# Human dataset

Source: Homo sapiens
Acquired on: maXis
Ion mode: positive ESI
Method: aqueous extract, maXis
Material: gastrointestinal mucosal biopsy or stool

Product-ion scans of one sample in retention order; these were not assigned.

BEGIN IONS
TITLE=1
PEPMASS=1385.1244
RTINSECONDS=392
110.073 31
120.082 100
129.104 55
136.077 71
171.116 25
189.126 39
284.127 66
684.878 27
912.835 27
974.539 32
END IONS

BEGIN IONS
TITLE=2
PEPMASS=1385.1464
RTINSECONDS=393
120.084 100
129.105 68
136.077 75
143.121 26
189.127 62
191.122 26
226.123 35
284.131 77
684.877 37
730.656 25
END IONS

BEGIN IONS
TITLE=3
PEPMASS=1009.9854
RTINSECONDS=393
120.083 100
121.087 25
129.105 63
216.102 35
259.111 34
277.123 26
716.456 25
716.964 29
823.526 30
824.025 23
END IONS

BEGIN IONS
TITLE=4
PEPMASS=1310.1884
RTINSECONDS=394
110.073 34
120.083 100
129.105 87
136.078 58
143.120 24
159.079 24
284.130 60
285.136 22
731.160 22
912.840 28
END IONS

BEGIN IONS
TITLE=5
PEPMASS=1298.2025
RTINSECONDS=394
120.083 100
129.106 80
136.078 65
189.128 37
219.119 37
284.130 79
581.307 39
684.626 45
684.877 38
730.910 39
END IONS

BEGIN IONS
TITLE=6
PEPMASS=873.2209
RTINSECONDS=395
110.076 61
120.086 55
129.109 100
130.071 36
136.082 90
159.098 78
185.100 42
286.152 25
312.166 24
812.803 25
END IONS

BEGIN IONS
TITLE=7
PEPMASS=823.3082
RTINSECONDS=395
110.077 48
120.087 48
129.108 100
130.071 40
132.085 25
136.083 66
159.099 44
213.098 25
237.138 22
812.471 29
END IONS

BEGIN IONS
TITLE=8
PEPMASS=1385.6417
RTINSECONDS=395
110.077 31
120.085 100
129.108 93
132.108 29
136.083 83
189.132 40
249.173 30
284.138 60
649.367 32
684.897 34
END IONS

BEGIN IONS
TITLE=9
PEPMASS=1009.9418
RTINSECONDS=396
110.077 100
120.086 96
129.109 94
141.108 31
185.173 65
209.112 27
212.112 32
213.167 41
298.157 44
767.477 34
END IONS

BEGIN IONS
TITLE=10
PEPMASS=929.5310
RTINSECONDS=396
110.078 90
120.087 44
129.109 100
136.081 84
159.098 62
167.087 27
201.134 27
211.156 39
213.097 25
500.256 32
END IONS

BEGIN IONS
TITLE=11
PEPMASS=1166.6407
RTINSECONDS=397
110.076 38
120.086 100
129.108 62
136.082 40
173.137 24
185.173 25
189.133 22
213.167 39
226.131 24
284.136 51
END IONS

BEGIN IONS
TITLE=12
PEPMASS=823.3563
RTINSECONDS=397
110.076 44
120.086 51
129.108 100
130.070 23
136.083 61
157.105 24
159.100 73
169.106 23
201.096 22
212.114 24
END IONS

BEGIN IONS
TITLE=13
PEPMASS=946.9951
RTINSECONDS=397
110.077 100
120.087 48
129.109 74
141.108 20
169.107 25
185.173 81
209.114 24
213.169 39
283.154 23
298.153 26
END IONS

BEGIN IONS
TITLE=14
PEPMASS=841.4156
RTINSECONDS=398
110.075 100
120.085 55
129.107 69
136.081 27
141.107 24
169.105 23
185.171 55
209.110 23
212.111 26
213.166 28
END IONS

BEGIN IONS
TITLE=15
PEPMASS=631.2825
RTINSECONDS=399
110.075 100
120.085 81
129.106 70
136.080 33
169.103 28
181.112 17
185.170 21
209.108 39
213.167 16
298.149 16
END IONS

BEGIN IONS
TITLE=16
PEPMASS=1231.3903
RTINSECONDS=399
110.075 45
120.085 96
129.106 94
136.080 100
189.130 45
200.107 25
203.108 27
226.129 38
284.135 56
656.615 28
END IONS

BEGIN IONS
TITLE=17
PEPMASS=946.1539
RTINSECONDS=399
110.075 100
120.085 96
129.107 81
136.080 29
159.097 31
185.099 38
185.172 70
209.108 30
212.111 31
213.166 37
END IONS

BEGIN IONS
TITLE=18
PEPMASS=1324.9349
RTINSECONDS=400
110.077 62
120.085 95
129.106 88
136.081 63
189.131 42
226.125 45
284.132 100
656.608 35
731.160 35
912.850 38
END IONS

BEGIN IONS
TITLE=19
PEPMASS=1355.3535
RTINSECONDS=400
120.085 80
129.106 100
132.108 46
136.080 79
183.154 38
201.129 44
226.128 37
266.171 38
284.135 91
731.166 40
END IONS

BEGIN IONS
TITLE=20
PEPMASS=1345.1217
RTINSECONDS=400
110.075 52
120.085 89
129.107 92
136.079 77
143.123 45
152.061 34
189.131 47
284.133 100
730.917 42
875.156 36
END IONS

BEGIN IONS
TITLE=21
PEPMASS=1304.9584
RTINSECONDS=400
110.075 44
120.085 100
129.106 95
132.104 34
136.080 71
189.130 59
284.135 78
324.141 33
347.183 33
656.860 31
END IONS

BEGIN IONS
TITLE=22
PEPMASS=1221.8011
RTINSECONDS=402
110.072 83
120.082 81
129.104 74
136.076 60
201.125 37
237.136 100
284.125 91
350.222 69
584.303 37
655.340 32
END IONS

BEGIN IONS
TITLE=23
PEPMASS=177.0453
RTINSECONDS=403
93.027 4
121.023 40
122.026 6
149.016 100
150.020 15
END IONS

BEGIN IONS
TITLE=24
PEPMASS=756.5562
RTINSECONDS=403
110.066 100
120.074 73
129.095 94
136.069 83
159.083 34
166.052 25
209.090 26
213.076 25
237.122 53
284.111 37
END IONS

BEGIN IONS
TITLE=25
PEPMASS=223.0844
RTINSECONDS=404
121.023 12
149.016 100
150.019 13
END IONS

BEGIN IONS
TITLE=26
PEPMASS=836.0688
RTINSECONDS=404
110.064 100
120.073 71
129.094 85
136.067 71
156.066 33
159.081 43
213.073 32
237.118 90
284.106 49
350.195 46
END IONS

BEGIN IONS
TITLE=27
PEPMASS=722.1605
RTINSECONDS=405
110.064 100
120.073 83
129.094 68
136.067 77
156.066 25
159.079 31
166.050 36
237.118 49
284.109 29
350.195 23
END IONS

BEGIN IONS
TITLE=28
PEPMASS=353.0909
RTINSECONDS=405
130.000 45
149.014 39
167.986 58
176.988 40
178.984 22
185.994 78
194.998 100
204.004 50
223.027 35
251.055 28
END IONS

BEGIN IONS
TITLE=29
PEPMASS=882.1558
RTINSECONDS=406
110.067 88
120.075 85
129.096 100
136.069 66
156.070 28
159.083 29
213.077 33
237.124 62
284.114 30
350.202 39
END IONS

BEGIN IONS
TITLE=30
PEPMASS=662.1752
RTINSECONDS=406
110.066 100
120.076 87
129.096 64
136.069 92
156.069 34
159.084 33
226.143 34
237.123 41
251.140 29
350.206 36
END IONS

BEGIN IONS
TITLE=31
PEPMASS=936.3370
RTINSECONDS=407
110.066 74
120.074 68
129.097 100
136.069 55
159.083 30
171.068 30
213.077 36
237.124 63
240.124 31
284.112 40
END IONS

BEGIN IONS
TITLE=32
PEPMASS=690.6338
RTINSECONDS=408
110.070 100
120.079 66
129.100 63
136.075 58
159.089 32
166.058 20
209.099 30
213.084 22
237.132 25
284.124 30
END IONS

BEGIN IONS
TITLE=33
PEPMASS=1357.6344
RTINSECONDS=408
101.070 35
120.079 100
129.101 82
136.072 91
189.121 45
211.143 34
284.118 82
730.627 34
912.790 32
974.175 39
END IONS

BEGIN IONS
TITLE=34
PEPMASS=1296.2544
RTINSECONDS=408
110.071 69
120.079 100
129.100 36
136.073 74
173.125 33
189.120 34
203.098 31
284.118 74
631.829 32
656.322 37
END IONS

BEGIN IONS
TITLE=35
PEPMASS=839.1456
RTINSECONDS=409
110.074 81
120.084 83
129.105 100
136.079 56
156.080 27
159.095 25
213.093 27
220.116 24
237.140 53
284.132 37
END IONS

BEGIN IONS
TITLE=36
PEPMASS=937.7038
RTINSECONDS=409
110.074 64
120.083 100
129.105 87
136.079 74
156.082 30
166.065 30
213.092 40
237.139 57
350.227 34
451.274 29
END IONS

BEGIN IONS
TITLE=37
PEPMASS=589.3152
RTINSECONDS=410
110.074 15
164.085 16
180.106 87
181.105 15
213.090 16
301.160 100
343.175 55
344.182 30
466.241 14
468.268 17
END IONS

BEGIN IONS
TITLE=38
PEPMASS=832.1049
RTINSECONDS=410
110.074 87
120.083 100
129.106 85
136.079 33
141.105 25
166.065 23
169.100 22
171.118 21
201.126 25
298.148 24
END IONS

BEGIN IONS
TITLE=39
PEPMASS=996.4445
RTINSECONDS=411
110.075 73
120.086 63
129.108 100
130.069 29
136.080 58
159.098 46
213.096 48
237.141 54
284.132 28
350.229 36
END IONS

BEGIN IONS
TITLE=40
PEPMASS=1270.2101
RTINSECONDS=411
110.074 45
120.085 100
129.108 69
136.081 54
183.153 28
189.131 29
284.136 26
656.615 41
685.378 29
731.176 28
END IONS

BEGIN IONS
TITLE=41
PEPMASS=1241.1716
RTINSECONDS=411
101.076 32
120.085 98
129.106 90
136.080 100
201.129 33
211.149 45
284.134 61
656.616 48
684.887 34
730.922 45
END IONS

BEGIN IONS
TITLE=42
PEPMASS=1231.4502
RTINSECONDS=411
120.085 100
129.109 55
132.107 35
136.082 47
189.129 27
219.123 31
226.123 27
226.161 32
284.134 37
656.620 38
END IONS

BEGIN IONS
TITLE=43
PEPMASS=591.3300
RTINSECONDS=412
124.078 5
180.106 100
181.108 13
301.161 35
302.163 7
303.176 28
304.180 7
343.173 14
344.180 13
468.259 8
END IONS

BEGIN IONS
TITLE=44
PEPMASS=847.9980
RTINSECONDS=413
110.074 65
120.084 30
129.105 100
130.067 25
132.083 20
136.079 45
159.095 59
183.153 27
213.093 15
223.111 14
END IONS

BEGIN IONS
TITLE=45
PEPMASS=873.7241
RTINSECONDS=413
110.073 49
120.083 53
129.105 100
130.066 41
136.078 44
159.095 71
167.087 21
183.152 36
812.790 31
813.127 27
END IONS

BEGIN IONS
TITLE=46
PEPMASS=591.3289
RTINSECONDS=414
124.079 5
180.105 100
181.108 14
301.160 32
302.163 8
303.176 26
304.178 7
343.170 18
344.178 10
468.258 8
END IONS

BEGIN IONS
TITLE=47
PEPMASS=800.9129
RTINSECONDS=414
110.073 79
120.083 57
129.105 100
130.069 26
136.078 79
159.094 55
183.153 24
201.128 24
209.108 23
213.091 24
END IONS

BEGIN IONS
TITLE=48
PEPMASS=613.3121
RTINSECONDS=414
120.083 17
136.077 22
202.086 85
213.091 15
311.143 83
312.147 22
313.160 100
323.139 31
324.145 16
613.311 46
END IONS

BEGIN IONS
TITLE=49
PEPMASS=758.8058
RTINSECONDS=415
110.073 88
120.083 72
129.104 100
130.067 28
136.079 60
159.095 65
185.095 24
185.170 28
213.090 26
237.136 25
END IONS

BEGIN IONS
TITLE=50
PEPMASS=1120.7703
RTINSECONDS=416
120.082 43
133.062 22
136.077 28
216.099 22
229.084 29
244.094 100
246.109 32
357.143 69
357.178 27
470.229 26
END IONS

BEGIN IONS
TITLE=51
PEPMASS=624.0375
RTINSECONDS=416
393.974 4
475.998 3
477.993 5
540.011 14
558.020 5
622.035 100
624.038 3
END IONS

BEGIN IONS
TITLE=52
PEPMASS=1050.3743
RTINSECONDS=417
120.080 64
129.100 25
133.060 25
136.073 35
199.105 35
229.080 33
244.090 100
246.105 25
357.135 56
357.169 28
END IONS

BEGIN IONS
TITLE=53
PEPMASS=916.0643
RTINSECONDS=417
120.079 68
129.100 100
130.065 20
136.073 54
159.089 73
160.094 22
201.119 24
213.086 22
227.102 20
809.421 21
END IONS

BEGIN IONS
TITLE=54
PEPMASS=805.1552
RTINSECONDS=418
110.070 27
120.079 78
129.101 100
130.064 25
136.075 45
159.089 99
201.120 19
213.085 21
226.117 19
240.133 18
END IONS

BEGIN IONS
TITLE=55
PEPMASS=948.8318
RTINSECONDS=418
110.070 28
120.080 40
129.101 100
130.064 22
136.073 46
159.089 60
197.126 19
213.085 18
240.133 18
288.123 20
END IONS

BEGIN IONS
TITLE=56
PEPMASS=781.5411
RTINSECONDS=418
102.053 15
110.070 20
120.079 44
129.100 100
130.062 23
132.080 15
136.074 40
158.091 16
159.089 58
171.111 16
END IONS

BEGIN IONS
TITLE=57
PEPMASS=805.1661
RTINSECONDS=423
110.071 39
120.081 72
129.101 100
130.064 28
136.074 49
159.090 70
169.097 20
201.121 21
213.086 23
227.100 21
END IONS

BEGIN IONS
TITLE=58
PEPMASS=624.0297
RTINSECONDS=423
455.985 3
475.991 4
477.986 7
540.004 15
558.014 5
622.028 100
END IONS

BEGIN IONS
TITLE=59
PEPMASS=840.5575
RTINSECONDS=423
110.071 60
120.080 47
129.102 100
136.075 47
159.089 31
169.096 23
209.102 31
212.102 23
538.225 31
669.261 31
END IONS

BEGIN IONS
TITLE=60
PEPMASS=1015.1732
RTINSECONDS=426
110.071 69
120.080 100
129.102 74
136.075 77
159.091 63
169.095 60
187.144 31
201.120 30
226.120 28
254.151 27
END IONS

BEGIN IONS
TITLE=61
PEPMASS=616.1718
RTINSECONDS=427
202.083 9
313.148 16
314.155 4
325.150 9
498.141 4
557.158 38
558.159 17
559.165 3
614.175 6
616.172 100
END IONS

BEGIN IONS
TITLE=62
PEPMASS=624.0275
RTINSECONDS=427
393.968 4
455.983 4
475.990 4
477.986 6
540.003 16
558.013 5
622.025 100
624.024 3
END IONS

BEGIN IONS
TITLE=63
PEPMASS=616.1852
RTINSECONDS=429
313.157 2
498.158 4
543.152 1
555.176 4
556.176 2
557.172 44
558.174 18
559.176 3
614.189 9
616.185 100
END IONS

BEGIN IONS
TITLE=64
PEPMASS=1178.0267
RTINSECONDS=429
110.074 42
120.083 87
129.103 97
136.078 51
138.053 36
159.093 36
243.134 32
284.129 57
616.185 100
617.190 44
END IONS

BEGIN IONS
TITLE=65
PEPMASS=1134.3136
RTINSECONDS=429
120.083 72
129.104 57
136.078 56
204.136 58
223.023 100
244.096 40
326.174 43
794.416 78
907.497 59
1020.578 41
END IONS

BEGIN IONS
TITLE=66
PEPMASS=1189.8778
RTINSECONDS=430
110.071 63
120.083 99
129.105 77
136.078 75
183.150 42
189.127 40
191.120 36
201.125 35
244.131 33
616.187 100
END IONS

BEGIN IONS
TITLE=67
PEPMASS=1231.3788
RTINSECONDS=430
110.074 12
120.083 26
129.104 23
571.192 27
597.177 12
615.184 100
616.185 79
617.195 28
618.199 19
1231.375 55
END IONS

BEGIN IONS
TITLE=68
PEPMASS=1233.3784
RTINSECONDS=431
120.084 18
129.105 30
284.131 13
571.190 19
572.195 12
615.182 99
616.186 100
617.190 24
1231.378 27
1233.391 19
END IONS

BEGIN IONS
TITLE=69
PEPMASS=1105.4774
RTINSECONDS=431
110.073 33
120.084 63
129.104 85
136.078 59
159.095 36
183.154 38
201.131 32
616.191 100
617.195 69
619.340 33
END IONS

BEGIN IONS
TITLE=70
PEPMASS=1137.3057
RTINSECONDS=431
120.084 48
129.105 34
136.078 60
204.138 36
223.025 100
315.136 36
326.179 41
336.075 33
794.425 40
1091.638 36
END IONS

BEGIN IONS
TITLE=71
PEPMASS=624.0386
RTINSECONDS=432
393.974 4
455.990 4
475.997 3
477.991 5
540.010 13
558.021 5
622.035 100
END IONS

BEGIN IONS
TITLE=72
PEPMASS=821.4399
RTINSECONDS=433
110.072 53
120.082 71
129.103 100
130.067 40
136.077 58
159.093 63
183.150 37
201.122 38
226.119 37
616.183 32
END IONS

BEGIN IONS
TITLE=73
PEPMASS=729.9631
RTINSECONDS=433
110.072 71
120.082 100
121.084 30
129.102 74
136.076 68
157.133 34
159.093 37
185.164 31
284.199 29
616.177 54
END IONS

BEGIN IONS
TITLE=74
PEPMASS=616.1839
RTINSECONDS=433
498.157 4
555.175 4
556.178 2
557.171 52
558.172 16
559.176 4
614.188 7
616.185 100
END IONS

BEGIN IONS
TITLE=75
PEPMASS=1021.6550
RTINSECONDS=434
120.082 64
129.104 48
136.077 82
183.151 30
204.136 34
223.024 100
315.132 40
336.071 38
794.413 58
907.499 31
END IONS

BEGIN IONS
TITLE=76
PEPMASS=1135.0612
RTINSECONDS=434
120.082 67
129.104 71
136.077 67
195.029 42
204.136 73
223.024 100
244.097 39
616.180 70
794.408 60
795.418 40
END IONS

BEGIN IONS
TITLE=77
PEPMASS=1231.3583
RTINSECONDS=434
120.084 10
129.104 11
284.128 8
571.187 24
572.192 11
597.167 9
615.175 100
616.181 67
617.186 23
1231.362 49
END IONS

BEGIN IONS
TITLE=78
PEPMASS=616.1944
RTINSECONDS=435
498.164 3
543.160 1
555.183 3
556.186 1
557.180 37
558.182 14
559.184 3
614.198 6
616.195 100
END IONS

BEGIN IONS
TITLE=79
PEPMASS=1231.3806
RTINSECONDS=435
136.081 5
498.164 9
571.196 26
572.194 10
613.186 7
614.198 6
615.186 100
616.189 75
617.195 20
1231.381 34
END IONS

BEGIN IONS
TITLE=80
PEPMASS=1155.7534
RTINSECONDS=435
120.084 63
129.106 69
136.080 68
183.153 36
204.139 83
221.133 37
326.178 52
616.194 100
617.197 40
794.424 69
END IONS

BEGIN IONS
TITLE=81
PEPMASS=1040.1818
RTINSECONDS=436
110.074 27
120.084 80
129.105 44
136.079 50
242.155 23
244.097 28
315.140 28
616.193 100
617.198 42
794.420 28
END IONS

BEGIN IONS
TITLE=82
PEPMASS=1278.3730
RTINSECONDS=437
136.078 9
571.187 20
572.187 10
615.178 100
616.182 61
617.186 18
618.195 8
1231.364 33
1232.372 39
1233.379 19
END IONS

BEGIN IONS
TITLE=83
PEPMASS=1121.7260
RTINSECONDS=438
120.083 67
136.078 64
204.136 74
244.096 48
314.120 55
326.175 100
631.349 46
794.416 83
907.500 56
1020.581 54
END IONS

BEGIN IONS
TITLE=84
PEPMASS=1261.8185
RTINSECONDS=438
204.136 49
314.121 41
326.175 67
454.236 37
616.185 100
617.186 38
741.331 45
794.414 58
907.502 45
1020.584 45
END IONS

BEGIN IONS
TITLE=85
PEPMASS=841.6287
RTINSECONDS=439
120.082 93
129.104 77
136.077 100
244.094 50
284.200 30
315.134 37
326.175 40
616.183 78
617.187 34
794.413 38
END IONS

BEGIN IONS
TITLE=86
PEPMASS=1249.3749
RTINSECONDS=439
129.104 9
136.075 11
571.185 21
615.175 90
616.183 100
617.185 31
618.184 10
1231.364 56
1232.363 40
1233.369 18
END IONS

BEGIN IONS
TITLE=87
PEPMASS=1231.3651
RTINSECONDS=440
498.158 7
571.186 22
572.191 9
613.179 6
614.185 5
615.178 100
616.181 56
617.185 19
1229.366 5
1231.363 30
END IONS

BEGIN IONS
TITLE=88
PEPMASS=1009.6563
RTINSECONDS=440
120.082 79
129.104 60
136.077 100
183.151 49
204.137 43
244.095 61
315.132 49
326.175 61
794.414 68
907.503 47
END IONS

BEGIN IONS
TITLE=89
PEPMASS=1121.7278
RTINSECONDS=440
120.082 71
136.077 76
183.152 61
204.137 59
314.121 72
315.132 61
326.175 97
454.236 64
794.414 100
907.501 75
END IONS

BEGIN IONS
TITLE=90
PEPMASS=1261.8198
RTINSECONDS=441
204.136 50
314.121 48
326.175 73
454.235 43
616.185 100
617.187 42
741.334 42
794.415 58
907.499 42
1091.620 45
END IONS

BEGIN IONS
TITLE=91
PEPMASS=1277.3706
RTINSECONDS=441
571.187 26
572.190 10
615.176 100
616.182 67
617.186 23
618.184 8
1229.362 7
1231.364 49
1232.366 39
1233.370 23
END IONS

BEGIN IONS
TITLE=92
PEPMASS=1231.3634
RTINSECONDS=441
498.155 6
571.186 28
572.186 11
597.165 6
613.182 8
615.177 100
616.181 67
617.185 21
1229.365 5
1231.369 36
END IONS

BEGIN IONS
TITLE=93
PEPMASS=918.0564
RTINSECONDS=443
120.083 85
129.105 53
136.079 100
183.152 32
244.099 39
284.203 29
315.135 46
326.177 44
616.186 23
794.421 40
END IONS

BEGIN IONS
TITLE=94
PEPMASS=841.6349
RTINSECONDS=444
120.083 86
129.105 71
136.079 75
183.154 31
244.098 33
326.178 31
525.280 29
616.189 100
617.193 57
618.194 30
END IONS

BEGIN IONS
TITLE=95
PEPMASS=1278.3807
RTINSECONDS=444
120.083 12
129.104 9
571.190 29
572.194 11
615.182 100
616.184 66
617.190 24
1231.376 40
1232.379 38
1233.382 14
END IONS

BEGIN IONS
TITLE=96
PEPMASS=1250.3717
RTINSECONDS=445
129.104 11
571.181 15
572.185 12
615.174 66
616.180 100
617.185 27
1231.360 34
1232.358 29
1233.357 21
1234.362 13
END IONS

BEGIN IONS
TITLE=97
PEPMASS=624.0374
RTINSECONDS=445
393.974 4
413.979 3
455.993 4
475.995 3
477.992 8
540.009 15
558.023 5
622.035 100
624.040 3
END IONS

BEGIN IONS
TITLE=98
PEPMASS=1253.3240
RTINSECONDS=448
120.079 34
129.102 49
136.075 22
331.159 19
615.167 62
616.174 100
617.176 63
618.178 19
1232.341 19
1253.332 17
END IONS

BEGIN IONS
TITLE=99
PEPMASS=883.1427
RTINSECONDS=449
120.081 100
129.101 71
136.074 40
159.089 33
187.144 28
201.122 26
213.087 34
215.140 27
616.175 39
716.441 28
END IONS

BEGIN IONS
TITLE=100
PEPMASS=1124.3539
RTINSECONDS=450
120.081 100
129.102 87
136.077 80
183.149 52
204.133 45
211.146 39
244.091 53
314.116 39
326.169 64
616.177 38
END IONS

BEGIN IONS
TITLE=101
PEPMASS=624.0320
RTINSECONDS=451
393.971 4
475.992 4
477.989 6
540.005 14
558.017 4
622.030 100
END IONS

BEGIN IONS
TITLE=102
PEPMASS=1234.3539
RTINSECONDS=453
120.083 23
129.102 26
284.126 18
571.176 39
572.174 24
615.168 100
616.172 94
617.173 29
1231.350 39
1232.348 45
END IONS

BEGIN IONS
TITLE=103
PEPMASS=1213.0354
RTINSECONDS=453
103.057 26
110.068 29
120.080 49
129.102 39
136.076 34
219.110 27
226.117 34
284.123 43
616.178 100
617.180 29
END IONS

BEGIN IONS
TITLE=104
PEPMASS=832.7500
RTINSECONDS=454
102.056 23
110.071 35
120.080 100
129.103 84
136.075 58
159.089 27
173.128 21
187.071 21
187.144 20
716.437 30
END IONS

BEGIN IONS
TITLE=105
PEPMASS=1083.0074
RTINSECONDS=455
110.072 31
120.081 66
129.102 77
136.075 55
159.090 63
169.095 31
187.078 43
242.151 32
336.154 30
616.181 100
END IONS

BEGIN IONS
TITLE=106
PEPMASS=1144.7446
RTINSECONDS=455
120.081 57
129.101 68
136.076 47
138.054 31
204.085 30
261.120 28
517.246 29
616.181 100
617.172 47
803.965 29
END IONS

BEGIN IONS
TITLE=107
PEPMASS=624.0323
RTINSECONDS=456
331.953 3
393.968 4
413.975 4
455.988 4
475.991 4
477.989 7
540.005 16
558.016 6
622.029 100
624.034 3
END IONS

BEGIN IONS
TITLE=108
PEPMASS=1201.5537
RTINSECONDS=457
120.081 35
129.102 100
136.075 33
201.124 23
204.086 30
284.126 34
616.173 52
617.178 46
679.351 22
685.366 25
END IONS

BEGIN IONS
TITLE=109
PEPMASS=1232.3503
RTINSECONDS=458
120.080 53
129.101 46
136.076 46
189.121 22
284.119 19
571.174 28
615.169 100
616.170 76
617.175 42
1232.351 59
END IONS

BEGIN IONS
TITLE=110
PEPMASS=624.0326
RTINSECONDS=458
393.970 4
415.971 3
455.986 3
475.994 5
477.989 7
540.006 15
558.016 4
622.029 100
END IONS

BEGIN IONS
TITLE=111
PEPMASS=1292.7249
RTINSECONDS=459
110.069 40
120.080 65
129.100 71
136.077 53
189.122 43
202.085 46
213.160 39
616.179 100
685.105 55
731.131 43
END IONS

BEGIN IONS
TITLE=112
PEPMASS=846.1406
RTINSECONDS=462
110.071 45
120.081 100
129.102 67
136.075 51
159.090 58
167.082 33
173.127 29
197.127 26
228.135 32
242.148 29
END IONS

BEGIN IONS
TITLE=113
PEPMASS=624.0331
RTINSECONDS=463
393.970 4
455.987 3
475.993 3
477.988 7
540.006 13
558.017 4
622.030 100
END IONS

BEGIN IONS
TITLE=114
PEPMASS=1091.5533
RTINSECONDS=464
120.080 56
129.102 88
136.074 44
138.055 100
186.081 49
200.102 63
204.086 83
240.133 41
241.081 43
616.172 61
END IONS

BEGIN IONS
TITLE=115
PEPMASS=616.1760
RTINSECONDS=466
498.151 4
543.145 1
555.171 3
556.169 2
557.163 42
558.166 15
559.166 3
614.179 6
616.176 100
END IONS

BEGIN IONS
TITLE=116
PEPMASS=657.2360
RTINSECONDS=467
437.192 8
557.161 15
558.163 6
559.179 3
614.180 11
615.177 5
616.176 100
617.180 41
618.183 6
END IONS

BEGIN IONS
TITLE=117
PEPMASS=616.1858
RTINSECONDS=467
129.104 2
498.155 4
555.175 4
557.171 43
558.173 18
559.174 5
614.186 8
616.186 100
END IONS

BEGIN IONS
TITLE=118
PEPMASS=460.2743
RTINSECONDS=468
103.046 7
107.091 9
119.087 100
120.089 10
133.066 10
135.083 43
147.070 11
176.160 9
281.139 9
415.214 9
END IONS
